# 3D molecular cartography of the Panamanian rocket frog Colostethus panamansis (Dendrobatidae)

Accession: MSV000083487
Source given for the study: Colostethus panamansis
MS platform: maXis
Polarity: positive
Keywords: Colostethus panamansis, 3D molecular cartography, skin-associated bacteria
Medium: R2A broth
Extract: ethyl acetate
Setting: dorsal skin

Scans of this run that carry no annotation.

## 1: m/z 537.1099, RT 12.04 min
n	ProductMz	Rel. Int.
1	535.3406	4
2	355.0686	13
3	299.3056	14
4	299.0609	9
5	285.0108	10
6	283.2786	17
7	282.2782	100
8	281.2942	23
9	254.2479	8
10	225.0426	6
11	223.0562	7
12	167.0562	5

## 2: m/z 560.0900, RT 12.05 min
n	ProductMz	Rel. Int.
1	360.0675	29
2	358.0623	57
3	357.0670	38
4	303.0543	40
5	302.0595	40
6	301.0572	100
7	300.0609	39
8	289.0013	47
9	288.0071	34
10	287.0044	62
11	286.0083	32
12	227.0396	59
13	226.0423	46
14	225.0539	38

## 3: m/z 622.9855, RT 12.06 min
n	ProductMz	Rel. Int.
1	558.0155	24
2	540.0056	100
3	477.9881	59
4	475.9945	33
5	455.9867	17
6	415.9715	16
7	413.9773	17
8	393.9708	24
9	383.3294	32
10	367.2935	24
11	366.3020	31
12	365.3175	42
13	131.0811	35
14	115.0857	44

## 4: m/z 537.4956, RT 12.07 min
n	ProductMz	Rel. Int.
1	299.3035	18
2	299.0618	4
3	283.2822	19
4	282.2784	100
5	281.2942	13
6	225.0458	6

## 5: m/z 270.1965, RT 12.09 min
n	ProductMz	Rel. Int.
1	227.1529	4
2	226.1611	11
3	226.1423	16
4	225.1599	100
5	224.1251	4
6	210.1115	5
7	207.1511	36
8	179.1192	6
9	170.1021	10
10	168.1037	31
11	167.1169	21
12	140.1052	24
13	126.0892	5
14	112.0708	4

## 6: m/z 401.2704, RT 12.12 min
n	ProductMz	Rel. Int.
1	399.3068	100
2	399.2067	15
3	268.2631	7
4	251.2398	5
5	233.2305	7
6	149.1299	5
7	135.1175	7
8	134.0576	4
9	133.0614	26
10	121.1059	5
11	116.0349	5
12	111.0794	5
13	95.0827	4

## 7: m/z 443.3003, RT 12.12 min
n	ProductMz	Rel. Int.
1	396.2464	95
2	389.3477	68
3	383.2921	56
4	371.3486	77
5	339.1804	55
6	312.1865	66
7	285.1360	56
8	263.2401	61
9	179.0637	55
10	177.0240	99
11	165.0512	80
12	111.1139	61
13	99.0845	100
14	96.0881	62

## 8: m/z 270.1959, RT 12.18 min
n	ProductMz	Rel. Int.
1	226.1459	33
2	225.1575	100
3	225.1262	4
4	207.1480	30
5	179.1192	5
6	170.1028	6
7	169.1016	6
8	168.1012	33
9	167.1176	27
10	167.0676	6
11	140.1067	14
12	126.0903	10
13	123.0773	4
14	98.0609	14

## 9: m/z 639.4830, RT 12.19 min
n	ProductMz	Rel. Int.
1	399.3217	14
2	382.3119	14
3	381.3101	55
4	363.2985	13
5	157.0594	12
6	132.0827	7
7	131.0809	100

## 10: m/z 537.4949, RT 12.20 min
n	ProductMz	Rel. Int.
1	300.3055	5
2	299.3048	15
3	283.2814	18
4	282.2785	100
5	281.2943	12

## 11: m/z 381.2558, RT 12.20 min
n	ProductMz	Rel. Int.
1	379.2159	15
2	336.2244	100
3	292.1697	19
4	291.1620	59
5	280.1678	17
6	279.1692	14
7	263.1404	15
8	236.1204	16
9	234.1129	60
10	225.1571	27
11	182.1164	20
12	180.1012	23
13	178.0864	27
14	112.0739	14

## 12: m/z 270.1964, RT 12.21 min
n	ProductMz	Rel. Int.
1	226.1590	26
2	225.1588	100
3	208.1468	7
4	207.1511	17
5	183.1074	5
6	179.1184	7
7	169.0933	7
8	168.1016	32
9	167.1201	21
10	140.1052	19
11	127.0973	5
12	126.0904	7
13	112.0781	10
14	106.0593	5

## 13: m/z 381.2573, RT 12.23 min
n	ProductMz	Rel. Int.
1	337.2278	26
2	336.2241	100
3	322.2137	12
4	292.1745	13
5	291.1692	65
6	279.1637	19
7	236.1284	12
8	235.1396	16
9	234.1118	39
10	225.1595	38
11	180.0990	19
12	126.0909	41
13	121.0693	13
14	112.0751	34

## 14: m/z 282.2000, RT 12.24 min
n	ProductMz	Rel. Int.
1	221.1548	9
2	212.1378	11
3	211.1353	17
4	210.1292	22
5	201.0487	10
6	200.9514	8
7	157.0843	9
8	150.0659	8
9	150.0229	15
10	149.0228	32
11	136.0867	9
12	134.0957	100
13	123.1185	10
14	106.0634	11

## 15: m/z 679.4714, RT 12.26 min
n	ProductMz	Rel. Int.
1	677.4797	100
2	677.4225	94
3	662.5186	46
4	661.5148	64
5	607.3861	22
6	551.3259	20
7	549.4489	80
8	496.2597	20
9	422.3033	19
10	421.3024	89
11	403.2907	53
12	250.1065	17
13	153.0621	98
14	150.0625	21

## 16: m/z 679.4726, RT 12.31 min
n	ProductMz	Rel. Int.
1	677.4806	100
2	677.4125	59
3	663.5198	29
4	662.5072	55
5	661.5037	51
6	551.3347	29
7	550.4722	28
8	549.4460	70
9	422.2999	18
10	421.3059	53
11	403.2945	48
12	268.1211	19
13	153.0647	97
14	140.0925	18

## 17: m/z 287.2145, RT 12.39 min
n	ProductMz	Rel. Int.
1	285.2066	29
2	231.1779	28
3	226.1650	32
4	225.1583	100
5	207.1427	40
6	173.0583	20
7	168.0993	39
8	167.1167	24
9	165.1266	45
10	161.1290	32
11	161.0981	23
12	147.1171	22
13	135.1144	37
14	121.0989	23

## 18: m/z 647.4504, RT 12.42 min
n	ProductMz	Rel. Int.
1	645.4855	17
2	407.2952	6
3	395.2696	7
4	391.2858	12
5	390.2787	31
6	389.2777	100
7	376.3140	13
8	347.1501	5
9	293.1328	10
10	197.0789	6
11	174.9705	12
12	137.0694	6
13	131.0826	10
14	101.0616	7

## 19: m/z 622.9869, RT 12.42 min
n	ProductMz	Rel. Int.
1	558.0130	25
2	540.0049	100
3	477.9892	29
4	475.9958	16
5	455.9851	12
6	415.9718	14
7	393.9692	26
8	385.3070	9
9	367.2950	42
10	351.9570	14
11	331.9538	16
12	157.0587	12
13	131.0812	56
14	115.0861	20

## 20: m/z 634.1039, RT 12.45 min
n	ProductMz	Rel. Int.
1	362.0319	28
2	361.0244	25
3	359.0657	28
4	358.0680	72
5	357.0661	100
6	356.0682	43
7	355.0705	42
8	302.0620	33
9	301.0610	37
10	299.0600	28
11	287.0074	41
12	227.0391	28
13	225.0452	32
14	224.0640	24

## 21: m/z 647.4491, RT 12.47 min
n	ProductMz	Rel. Int.
1	645.4808	15
2	645.3275	6
3	391.2840	7
4	390.2829	27
5	389.2751	100
6	376.3171	9
7	363.2152	5
8	313.2097	7
9	295.1543	5
10	293.1335	5
11	267.1114	4
12	137.0687	6
13	131.0798	5
14	123.0420	5

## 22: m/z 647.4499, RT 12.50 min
n	ProductMz	Rel. Int.
1	587.5534	4
2	395.2569	5
3	390.2859	13
4	389.2754	100
5	376.3149	8
6	351.0613	5
7	293.1328	9
8	237.1098	4
9	210.0864	5
10	164.0799	6
11	158.9757	5
12	137.0690	8
13	101.0628	5

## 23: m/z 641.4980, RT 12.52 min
n	ProductMz	Rel. Int.
1	623.5411	10
2	400.3223	12
3	399.3267	23
4	385.3064	11
5	384.3272	8
6	382.3020	10
7	381.3060	52
8	367.2943	16
9	233.2321	10
10	179.0651	8
11	132.0860	10
12	131.0808	100
13	123.0400	10
14	114.0554	37

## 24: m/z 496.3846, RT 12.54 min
n	ProductMz	Rel. Int.
1	494.5639	100
2	493.3364	5
3	493.3030	5
4	435.1954	5
5	400.2951	7
6	399.2857	12
7	235.1242	4
8	227.0158	4
9	221.1178	11
10	197.0779	4
11	179.0704	8
12	177.1142	5
13	131.0709	4
14	98.0694	4

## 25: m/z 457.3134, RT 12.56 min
n	ProductMz	Rel. Int.
1	267.1277	59
2	225.0881	47
3	218.0454	100
4	197.0734	56
5	192.1314	49
6	192.0274	56
7	187.0404	50
8	181.0836	71
9	179.1056	46
10	173.0549	47
11	167.0690	52
12	125.0662	69
13	114.0896	46
14	105.0712	55

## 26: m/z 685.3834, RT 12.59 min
n	ProductMz	Rel. Int.
1	667.4952	36
2	665.4655	32
3	553.3314	47
4	552.3240	100
5	478.2584	33
6	443.2399	35
7	385.1851	27
8	379.1725	30
9	355.0734	32
10	287.1882	30
11	225.0413	41
12	181.0783	29
13	167.0569	29
14	135.1148	32

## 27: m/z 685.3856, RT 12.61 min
n	ProductMz	Rel. Int.
1	667.5114	68
2	665.4453	53
3	608.4000	100
4	553.3271	65
5	552.3372	74
6	496.2861	70
7	478.2547	56
8	295.1136	56
9	287.1957	65
10	251.1231	73
11	209.0743	58
12	181.0833	65
13	153.0587	65
14	143.0757	53

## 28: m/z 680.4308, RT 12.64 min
n	ProductMz	Rel. Int.
1	664.4500	14
2	663.4510	49
3	661.5170	9
4	608.3970	28
5	607.3903	56
6	553.3425	10
7	552.3327	31
8	551.3269	78
9	549.4547	10
10	496.2691	31
11	495.2658	100
12	440.2241	8
13	439.2035	20
14	153.0588	10

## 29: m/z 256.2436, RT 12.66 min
n	ProductMz	Rel. Int.
1	213.1322	17
2	212.1253	100
3	210.1121	50
4	187.1863	19
5	185.0895	21
6	176.1079	32
7	175.1299	17
8	172.0967	21
9	155.0757	39
10	144.1356	26
11	131.0808	20
12	124.0745	22
13	116.1068	31
14	111.0454	22

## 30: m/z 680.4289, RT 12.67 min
n	ProductMz	Rel. Int.
1	664.4537	16
2	663.4528	43
3	608.3931	20
4	607.3901	76
5	591.2723	6
6	552.3310	32
7	551.3282	100
8	549.4389	6
9	496.2670	22
10	495.2666	88
11	439.2003	17
12	421.3008	6
13	383.1443	8
14	153.0644	6
